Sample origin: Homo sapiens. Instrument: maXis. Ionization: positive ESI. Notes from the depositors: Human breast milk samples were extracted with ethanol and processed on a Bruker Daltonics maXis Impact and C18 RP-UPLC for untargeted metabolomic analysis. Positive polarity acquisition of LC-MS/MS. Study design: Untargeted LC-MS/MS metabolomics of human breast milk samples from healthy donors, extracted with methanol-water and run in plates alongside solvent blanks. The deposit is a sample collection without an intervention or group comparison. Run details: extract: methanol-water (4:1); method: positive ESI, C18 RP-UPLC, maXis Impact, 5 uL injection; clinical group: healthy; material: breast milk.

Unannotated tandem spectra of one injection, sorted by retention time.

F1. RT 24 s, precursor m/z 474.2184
{86.097, 35} | {87.053, 7} | {97.027, 5} | {109.022, 5} | {116.038, 7} | {128.043, 6} | {132.076, 26} | {132.101, 100} | {132.154, 9} | {133.061, 14} | {133.099, 7} | {134.047, 20} | {145.056, 9} | {158.976, 6} | {163.062, 14} | {169.129, 6} | {176.094, 6} | {179.074, 5} | {185.005, 8} | {187.040, 5} | {198.017, 9} | {212.003, 6} | {222.002, 8} | {237.029, 5} | {249.025, 6} | {258.092, 5} | {292.096, 6} | {300.115, 5}

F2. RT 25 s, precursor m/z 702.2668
{127.039, 4} | {145.049, 18} | {163.061, 44} | {272.066, 6} | {325.113, 19} | {343.124, 5} | {353.092, 20} | {362.096, 100} | {363.099, 5} | {365.106, 11}

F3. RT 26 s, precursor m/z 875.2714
{353.090, 4} | {362.097, 100} | {363.103, 6} | {533.157, 11} | {533.658, 5} | {534.154, 4}

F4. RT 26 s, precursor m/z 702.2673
{127.039, 6} | {145.050, 22} | {163.060, 58} | {164.064, 5} | {272.064, 13} | {281.070, 10} | {325.112, 19} | {343.121, 5} | {353.091, 17} | {362.096, 100} | {363.101, 10} | {365.105, 11}

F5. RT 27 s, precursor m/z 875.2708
{353.090, 5} | {362.096, 100} | {363.100, 9} | {533.153, 14} | {533.653, 5}

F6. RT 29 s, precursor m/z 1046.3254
{163.060, 4} | {325.111, 7} | {343.125, 10} | {362.096, 100} | {363.096, 9} | {365.104, 15} | {533.155, 45} | {533.657, 17} | {534.153, 11}

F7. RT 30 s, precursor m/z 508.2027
{120.081, 100} | {121.085, 6} | {131.051, 4} | {145.048, 4} | {149.061, 6} | {166.086, 61} | {167.089, 7} | {365.105, 11}

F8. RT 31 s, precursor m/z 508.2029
{103.053, 3} | {120.080, 100} | {121.084, 7} | {131.052, 4} | {138.055, 4} | {149.061, 8} | {166.086, 77} | {167.089, 3} | {168.065, 4} | {279.043, 4} | {365.103, 19}

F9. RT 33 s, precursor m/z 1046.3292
{163.063, 4} | {325.111, 4} | {326.119, 3} | {343.121, 5} | {362.097, 100} | {363.099, 7} | {364.096, 7} | {365.106, 21} | {533.153, 39} | {533.656, 16} | {534.156, 6} | {534.662, 5}

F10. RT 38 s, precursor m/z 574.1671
{95.064, 7} | {108.045, 7} | {134.059, 22} | {135.065, 10} | {156.017, 14} | {184.088, 9} | {185.093, 7} | {198.021, 9} | {209.087, 7} | {237.027, 7} | {250.066, 44} | {251.073, 8} | {254.100, 11} | {270.093, 7} | {273.980, 8} | {279.039, 24} | {284.059, 7} | {286.091, 13} | {292.075, 100} | {293.076, 29} | {305.080, 9} | {316.081, 9} | {318.063, 53} | {319.067, 9} | {321.052, 20} | {333.060, 9} | {336.079, 13} | {337.035, 7} | {362.089, 8} | {365.102, 47} | {396.121, 7} | {412.119, 93} | {413.117, 15} | {461.065, 10} | {487.926, 7} | {574.168, 20}

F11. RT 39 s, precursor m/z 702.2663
{91.043, 3} | {97.030, 4} | {145.052, 14} | {163.061, 48} | {182.032, 8} | {272.067, 16} | {281.073, 7} | {289.094, 4} | {302.082, 4} | {325.115, 22} | {343.129, 6} | {353.093, 13} | {362.098, 100} | {363.105, 9} | {365.105, 44} | {435.041, 3} | {549.046, 4} | {644.016, 3}

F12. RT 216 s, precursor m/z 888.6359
{140.072, 7} | {169.136, 5} | {183.148, 7} | {184.154, 10} | {191.120, 10} | {192.133, 6} | {211.142, 25} | {213.149, 6} | {219.117, 6} | {282.156, 6} | {286.174, 100} | {287.184, 23} | {374.243, 6} | {380.919, 8} | {586.908, 5} | {614.117, 5} | {658.297, 5} | {662.833, 6} | {666.851, 7} | {680.817, 6} | {700.807, 5} | {735.887, 5} | {806.816, 5} | {859.416, 6} | {869.058, 5}

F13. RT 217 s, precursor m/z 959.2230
{183.148, 23} | {189.124, 6} | {211.144, 18} | {286.176, 100} | {287.178, 21} | {288.183, 4} | {385.246, 5} | {809.635, 3} | {858.396, 6} | {858.894, 3} | {859.167, 3}

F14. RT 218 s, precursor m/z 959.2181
{143.116, 4} | {171.108, 3} | {183.150, 21} | {185.163, 4} | {189.123, 3} | {211.143, 21} | {212.146, 5} | {286.175, 100} | {287.178, 19} | {385.245, 5} | {708.845, 3} | {805.625, 5} | {830.136, 6} | {858.407, 6}

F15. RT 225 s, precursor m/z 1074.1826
{183.148, 14} | {189.127, 5} | {197.132, 4} | {205.045, 5} | {211.143, 21} | {241.083, 4} | {244.122, 4} | {284.156, 7} | {286.176, 100} | {287.176, 13} | {302.131, 4} | {383.227, 6} | {516.707, 4} | {586.233, 4} | {763.375, 4} | {769.312, 4} | {775.016, 4} | {775.348, 4} | {813.723, 4} | {893.765, 4} | {896.747, 4} | {902.055, 4} | {902.407, 6} | {933.788, 4} | {936.117, 3} | {940.087, 3} | {941.801, 4} | {945.764, 4} | {946.758, 3} | {962.381, 3} | {979.109, 5} | {979.453, 6} | {979.812, 3} | {987.459, 4} | {1033.464, 3} | {1049.167, 5}

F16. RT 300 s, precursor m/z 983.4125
{110.070, 12} | {115.085, 23} | {129.103, 16} | {181.100, 12} | {183.147, 45} | {197.127, 13} | {198.130, 18} | {199.109, 12} | {211.144, 24} | {226.120, 100} | {226.154, 21} | {227.120, 16} | {245.127, 13} | {315.165, 13} | {323.169, 22} | {325.187, 17} | {327.163, 17} | {339.208, 19} | {354.173, 31} | {356.201, 13} | {422.237, 13} | {425.249, 13} | {436.256, 28} | {438.305, 12} | {452.285, 14} | {453.243, 14} | {487.266, 18} | {493.270, 12} | {494.275, 12} | {511.287, 16} | {572.830, 14} | {581.291, 13} | {598.300, 24} | {624.377, 17} | {729.408, 17} | {939.536, 12}

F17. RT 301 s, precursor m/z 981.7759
{84.046, 18} | {101.073, 13} | {129.104, 18} | {169.132, 15} | {183.110, 13} | {183.148, 69} | {198.130, 13} | {200.137, 18} | {211.145, 41} | {212.144, 14} | {217.132, 14} | {226.118, 100} | {227.117, 15} | {242.145, 21} | {260.105, 16} | {298.185, 12} | {309.156, 19} | {323.173, 20} | {324.231, 12} | {326.185, 13} | {354.176, 30} | {388.162, 15} | {396.226, 13} | {436.252, 25} | {440.243, 13} | {507.219, 17} | {511.286, 14} | {598.300, 18} | {599.305, 15} | {624.368, 31} | {678.357, 13} | {721.422, 16} | {729.409, 18} | {730.397, 12} | {862.474, 13} | {946.521, 14}

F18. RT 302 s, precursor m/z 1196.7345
{86.097, 19} | {110.073, 17} | {120.082, 14} | {129.100, 12} | {183.149, 32} | {211.144, 43} | {226.118, 100} | {226.159, 17} | {229.121, 11} | {230.113, 11} | {252.111, 19} | {260.108, 11} | {305.152, 11} | {323.168, 14} | {339.204, 14} | {344.199, 11} | {410.240, 19} | {436.258, 27} | {440.248, 14} | {453.243, 12} | {471.248, 12} | {487.265, 13} | {598.290, 16} | {606.365, 13} | {624.370, 16} | {640.889, 10} | {668.389, 11} | {687.381, 15} | {744.080, 11} | {862.470, 10} | {1016.592, 12} | {1059.608, 19} | {1060.620, 14} | {1143.667, 12} | {1145.635, 11} | {1172.185, 11}

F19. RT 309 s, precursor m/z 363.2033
{183.068, 6} | {201.083, 11} | {219.089, 14} | {237.101, 100} | {238.108, 8} | {239.107, 3} | {255.111, 7} | {258.117, 4}

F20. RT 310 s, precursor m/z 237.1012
{97.988, 4} | {105.034, 7} | {110.974, 3} | {149.011, 4} | {153.010, 5} | {165.006, 4} | {177.003, 3} | {178.977, 4} | {180.135, 5} | {183.074, 13} | {184.071, 4} | {201.086, 14} | {206.991, 4} | {219.092, 14} | {220.096, 4} | {224.100, 6} | {237.100, 100}

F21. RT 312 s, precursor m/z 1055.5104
{110.072, 10} | {115.086, 14} | {155.118, 28} | {169.135, 11} | {183.149, 38} | {197.127, 10} | {198.123, 10} | {200.141, 10} | {203.120, 32} | {204.123, 10} | {211.143, 43} | {226.119, 100} | {227.119, 10} | {228.133, 16} | {257.123, 12} | {282.180, 11} | {323.175, 36} | {324.177, 10} | {326.184, 12} | {327.166, 10} | {334.189, 10} | {354.183, 14} | {397.218, 10} | {399.230, 10} | {436.256, 22} | {452.296, 14} | {453.247, 13} | {470.246, 10} | {487.271, 13} | {507.223, 12} | {511.284, 10} | {572.326, 9} | {624.370, 20} | {721.420, 12} | {836.528, 12} | {946.523, 10}

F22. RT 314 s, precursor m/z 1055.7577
{86.096, 12} | {101.073, 22} | {136.075, 11} | {183.149, 24} | {197.129, 18} | {203.120, 40} | {211.144, 27} | {226.118, 100} | {226.157, 20} | {231.117, 19} | {233.128, 12} | {243.111, 15} | {245.128, 12} | {257.122, 13} | {261.116, 10} | {280.163, 11} | {323.172, 25} | {327.165, 14} | {354.170, 12} | {406.721, 12} | {436.255, 16} | {438.302, 11} | {453.243, 17} | {511.290, 12} | {512.288, 11} | {533.302, 10} | {552.320, 11} | {578.279, 15} | {598.295, 10} | {648.442, 10} | {697.363, 15} | {784.462, 14} | {862.456, 10} | {873.559, 11} | {890.523, 14} | {946.545, 11}

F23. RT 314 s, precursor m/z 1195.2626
{86.096, 13} | {183.149, 62} | {185.094, 24} | {197.131, 15} | {211.142, 42} | {226.119, 100} | {226.158, 18} | {268.130, 56} | {282.183, 16} | {286.138, 47} | {298.176, 17} | {309.158, 15} | {323.170, 21} | {327.165, 27} | {339.204, 14} | {353.219, 15} | {365.198, 15} | {371.228, 19} | {381.212, 58} | {399.226, 49} | {408.259, 13} | {436.252, 40} | {440.247, 15} | {470.241, 19} | {507.227, 25} | {511.290, 36} | {598.305, 14} | {624.370, 30} | {666.352, 15} | {697.395, 19} | {722.428, 16} | {862.458, 16} | {889.523, 16} | {1059.627, 16} | {1143.641, 20} | {1144.646, 26}

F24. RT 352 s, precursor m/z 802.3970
{83.086, 5} | {103.056, 3} | {142.024, 3} | {152.072, 6} | {170.076, 3} | {178.888, 3} | {203.913, 3} | {220.037, 30} | {221.039, 6} | {250.043, 9} | {268.064, 5} | {276.069, 3} | {294.064, 3} | {337.274, 100} | {337.333, 4} | {338.276, 35} | {436.241, 3} | {437.187, 4} | {448.122, 8} | {466.127, 6} | {478.293, 3} | {487.010, 4} | {509.026, 4} | {544.314, 4} | {552.967, 3} | {556.297, 14} | {557.307, 11} | {586.321, 5} | {605.311, 4} | {623.675, 3} | {641.367, 3} | {650.974, 4} | {666.546, 3} | {766.374, 5} | {767.384, 4} | {802.390, 4}

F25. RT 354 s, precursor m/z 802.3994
{136.925, 7} | {188.091, 7} | {218.132, 6} | {220.038, 30} | {221.049, 9} | {224.931, 6} | {250.046, 13} | {253.901, 8} | {268.068, 6} | {325.126, 5} | {337.274, 100} | {338.274, 28} | {339.283, 6} | {364.975, 6} | {365.100, 7} | {368.903, 6} | {370.202, 6} | {378.920, 6} | {384.099, 8} | {391.135, 6} | {448.139, 9} | {453.155, 5} | {466.131, 6} | {489.133, 6} | {526.978, 6} | {543.830, 6} | {556.297, 16} | {586.328, 6} | {611.471, 5} | {622.033, 6} | {633.095, 6} | {658.931, 9} | {681.547, 6} | {717.418, 6} | {720.324, 6} | {762.646, 10}

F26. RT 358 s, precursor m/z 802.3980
{109.102, 5} | {122.056, 6} | {140.071, 11} | {152.073, 13} | {170.082, 7} | {171.123, 4} | {184.079, 4} | {188.093, 20} | {196.901, 5} | {220.035, 13} | {248.110, 5} | {294.071, 16} | {324.092, 5} | {337.272, 100} | {338.279, 36} | {339.285, 4} | {342.084, 5} | {350.138, 5} | {368.159, 10} | {387.023, 4} | {478.289, 5} | {479.014, 6} | {499.066, 4} | {538.287, 26} | {539.307, 10} | {556.302, 100} | {557.307, 34} | {566.432, 4} | {568.305, 8} | {586.321, 6} | {587.321, 5} | {604.322, 11} | {627.049, 5} | {640.334, 4} | {766.366, 4} | {785.383, 4}

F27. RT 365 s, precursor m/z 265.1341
{84.957, 3} | {115.055, 2} | {146.995, 4} | {147.034, 2} | {163.028, 2} | {165.047, 2} | {197.018, 3} | {205.075, 2} | {211.101, 30} | {212.104, 7} | {212.873, 2} | {229.111, 35} | {229.284, 4} | {230.118, 3} | {247.090, 2} | {247.121, 55} | {247.220, 5} | {248.005, 3} | {248.125, 11} | {250.248, 2} | {254.089, 2} | {265.132, 100}

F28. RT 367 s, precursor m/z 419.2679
{211.100, 14} | {229.111, 19} | {247.121, 69} | {248.126, 5} | {265.133, 100} | {266.136, 12} | {283.143, 14}

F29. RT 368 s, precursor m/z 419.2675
{211.101, 17} | {229.109, 19} | {247.121, 65} | {248.124, 6} | {265.131, 100} | {266.136, 9} | {267.132, 4} | {283.144, 7} | {419.269, 4}

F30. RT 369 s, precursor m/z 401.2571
{112.990, 3} | {133.068, 3} | {155.040, 4} | {189.009, 4} | {195.109, 3} | {196.081, 3} | {211.099, 18} | {228.976, 3} | {229.109, 23} | {230.111, 5} | {247.120, 53} | {247.264, 4} | {248.123, 5} | {249.158, 20} | {265.132, 100} | {266.136, 15} | {267.129, 7} | {283.145, 13} | {291.161, 4} | {309.171, 4} | {327.181, 5} | {331.215, 5}

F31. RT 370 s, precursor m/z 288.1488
{118.918, 5} | {135.117, 4} | {149.013, 4} | {175.024, 5} | {179.907, 6} | {186.996, 6} | {187.065, 4} | {189.041, 6} | {195.085, 5} | {202.056, 7} | {211.103, 4} | {211.145, 5} | {213.107, 5} | {230.111, 8} | {244.087, 5} | {247.120, 22} | {253.112, 5} | {265.131, 100} | {266.136, 15} | {283.144, 21}

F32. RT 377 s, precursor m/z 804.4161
{106.066, 6} | {122.059, 9} | {124.938, 5} | {152.002, 5} | {152.069, 11} | {162.969, 4} | {170.080, 7} | {171.088, 5} | {206.102, 5} | {209.113, 4} | {220.034, 11} | {255.057, 5} | {276.057, 6} | {339.289, 100} | {340.295, 10} | {375.016, 5} | {445.522, 6} | {471.147, 8} | {521.190, 5} | {524.162, 5} | {540.310, 17} | {541.308, 9} | {546.313, 5} | {555.117, 4} | {558.318, 49} | {559.320, 19} | {588.322, 14} | {591.061, 5} | {601.058, 4} | {606.328, 5} | {637.370, 4} | {641.984, 5} | {657.063, 4} | {719.569, 8} | {753.103, 4} | {772.453, 4}

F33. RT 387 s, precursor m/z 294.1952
{83.088, 3} | {93.023, 4} | {95.086, 5} | {96.086, 3} | {97.024, 4} | {110.103, 3} | {112.027, 3} | {112.994, 4} | {119.090, 3} | {131.001, 24} | {134.997, 4} | {135.113, 3} | {138.128, 4} | {149.013, 34} | {150.015, 4} | {167.024, 25} | {185.032, 6} | {193.064, 4} | {223.049, 28} | {239.131, 18} | {257.143, 37} | {257.216, 5} | {258.218, 3} | {275.152, 100} | {276.151, 4} | {279.147, 5} | {286.730, 3}

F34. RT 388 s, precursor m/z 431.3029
{95.085, 6} | {112.028, 22} | {119.001, 7} | {131.002, 40} | {149.013, 50} | {167.022, 74} | {183.175, 19} | {185.031, 4} | {203.112, 56} | {205.039, 5} | {210.965, 4} | {212.117, 5} | {223.051, 88} | {224.054, 13} | {239.133, 39} | {241.061, 15} | {241.131, 4} | {257.142, 19} | {257.210, 12} | {258.148, 8} | {275.155, 100} | {276.158, 14} | {277.159, 7} | {279.147, 4} | {293.165, 34} | {294.165, 7} | {294.195, 44} | {294.695, 11} | {297.202, 7} | {311.171, 6} | {313.172, 5} | {331.179, 83} | {332.184, 10} | {333.188, 4} | {349.191, 88} | {350.190, 17}

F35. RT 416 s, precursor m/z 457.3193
{239.131, 15} | {257.142, 22} | {258.149, 3} | {275.153, 100} | {276.156, 11} | {293.163, 43} | {294.165, 4} | {311.173, 6}

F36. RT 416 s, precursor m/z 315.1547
{95.086, 3} | {105.034, 6} | {145.099, 3} | {149.062, 4} | {156.977, 5} | {205.065, 5} | {239.131, 21} | {249.060, 4} | {251.073, 9} | {257.146, 23} | {269.084, 5} | {271.103, 6} | {273.145, 3} | {275.153, 100} | {276.154, 4} | {279.232, 5} | {293.163, 54} | {294.163, 3} | {297.159, 3} | {309.137, 8} | {311.172, 5}

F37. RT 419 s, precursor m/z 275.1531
{110.972, 2} | {119.018, 2} | {149.132, 1} | {165.042, 1} | {179.056, 1} | {201.191, 1} | {215.100, 1} | {217.129, 1} | {219.172, 1} | {223.155, 2} | {233.101, 1} | {233.173, 1} | {239.130, 19} | {240.134, 4} | {242.119, 1} | {247.126, 1} | {257.084, 1} | {257.142, 24} | {258.147, 7} | {259.119, 1} | {259.177, 1} | {275.152, 100}

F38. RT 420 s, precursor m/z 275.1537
{110.977, 1} | {130.963, 2} | {133.032, 2} | {138.997, 1} | {141.070, 1} | {146.992, 1} | {147.032, 2} | {149.013, 1} | {151.028, 1} | {173.010, 1} | {175.067, 2} | {177.039, 1} | {189.040, 2} | {193.074, 2} | {201.083, 1} | {205.077, 1} | {207.078, 1} | {207.110, 2} | {219.092, 2} | {229.127, 1} | {239.135, 23} | {240.134, 4} | {241.163, 2} | {251.114, 1} | {257.141, 22} | {258.148, 3} | {259.144, 2} | {275.153, 100}

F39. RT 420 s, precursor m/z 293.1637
{81.003, 3} | {239.132, 8} | {240.137, 4} | {257.143, 20} | {258.143, 4} | {275.151, 100} | {276.156, 14} | {293.165, 37}

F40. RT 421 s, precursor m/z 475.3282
{239.128, 12} | {240.139, 3} | {257.146, 23} | {275.153, 100} | {276.157, 13} | {291.124, 3} | {293.164, 44} | {294.169, 4} | {311.175, 11} | {457.316, 6}
